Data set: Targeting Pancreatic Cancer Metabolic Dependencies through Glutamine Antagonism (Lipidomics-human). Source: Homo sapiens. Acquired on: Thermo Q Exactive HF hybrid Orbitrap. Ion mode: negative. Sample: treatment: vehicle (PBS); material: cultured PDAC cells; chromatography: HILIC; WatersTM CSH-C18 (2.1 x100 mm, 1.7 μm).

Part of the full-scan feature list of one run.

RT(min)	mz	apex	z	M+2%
28.96	114.937	1.0e5	-	-
28.96	121.527	2.0e4	-	-
28.96	121.484	2.0e4	-	-
29.01	90.986	9.1e4	-	-
29.03	95.009	2.6e4	-	-
29.05	196.935	2.8e4	-	-
29.13	114.937	1.1e5	-	-
29.17	90.954	6.2e4	-	-
29.22	94.997	3.0e4	-	-
29.24	188.905	2.0e4	-	-
29.24	125.899	2.0e4	-	-
29.26	90.955	9.1e4	-	-
29.26	91.005	2.5e4	-	-
29.26	121.527	2.2e4	-	-
29.26	77.752	1.8e4	-	-
29.29	121.528	2.2e4	-	-
29.31	90.986	9.2e4	-	-
29.36	172.957	3.6e4	-	-
29.40	121.530	2.1e4	-	-
29.43	121.485	1.9e4	-	-
29.45	121.529	2.1e4	-	-
29.47	172.970	3.6e4	-	-
29.52	93.018	2.4e4	-	-
29.52	121.529	2.1e4	-	-
29.52	121.486	2.0e4	-	-
29.54	154.959	3.8e4	-	-
29.59	77.776	1.8e4	-	-
29.63	114.937	1.1e5	-	-
29.66	90.954	7.8e4	-	-
29.70	121.485	2.1e4	-	-
29.75	90.954	8.6e4	-	-
29.77	241.894	1.9e4	-	-
29.80	114.937	1.1e5	-	-
29.80	121.486	2.1e4	-	-
29.84	121.531	2.1e4	-	-
